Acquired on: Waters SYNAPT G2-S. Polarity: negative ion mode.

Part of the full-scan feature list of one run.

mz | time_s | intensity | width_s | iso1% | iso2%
213.015 | 765 | 5.1e2 | 22 | - | -
452.278 | 765 | 4.2e2 | 16 | - | -
834.528 | 765 | 3.9e2 | 29 | - | -
861.550 | 765 | 3.6e2 | 32 | - | -
828.501 | 765 | 3.4e2 | 11 | - | -
793.500 | 765 | 3.2e2 | 10 | 60 | -
887.552 | 765 | 3.1e2 | 18 | - | -
679.452 | 765 | 3.1e2 | 27 | - | -
849.558 | 765 | 2.8e2 | 21 | - | -
874.473 | 766 | 5.9e2 | 13 | 57 | 34
719.526 | 767 | 3.8e2 | 12 | - | -
791.490 | 767 | 3.7e2 | 13 | - | -
787.523 | 768 | 7.1e2 | 14 | - | -
840.448 | 768 | 4.3e2 | 18 | 57 | -
814.432 | 768 | 3.8e2 | 20 | - | -
814.549 | 768 | 3.8e2 | 36 | - | -
443.246 | 769 | 1.2e3 | 5 | - | -
875.473 | 769 | 4.0e2 | 20 | - | -
965.421 | 769 | 4.0e2 | 22 | - | -
888.467 | 770 | 3.8e2 | 17 | 48 | -
855.500 | 770 | 3.2e2 | 17 | - | -
800.553 | 770 | 2.9e2 | 6 | - | -
830.585 | 771 | 6.7e2 | 8 | - | -
893.476 | 771 | 5.8e2 | 16 | 32 | -
816.444 | 771 | 4.2e2 | 22 | 51 | -
662.481 | 771 | 3.9e2 | 12 | - | -
871.533 | 772 | 4.7e2 | 36 | - | -
819.553 | 772 | 2.9e2 | 11 | - | -
832.516 | 774 | 4.8e2 | 14 | - | -
690.514 | 774 | 4.4e2 | 17 | - | -
900.584 | 774 | 4.2e2 | 4 | - | -
839.550 | 774 | 3.0e2 | 16 | - | -
868.470 | 775 | 6.4e2 | 39 | 49 | -
498.265 | 775 | 3.3e2 | 6 | 49 | -
780.523 | 776 | 3.5e2 | 20 | - | -
833.542 | 776 | 3.3e2 | 10 | - | -
600.202 | 777 | 8.7e2 | 35 | - | -
255.233 | 777 | 7.2e2 | 4 | - | -
831.598 | 778 | 4.1e2 | 4 | - | -
736.532 | 779 | 3.1e2 | 5 | - | -
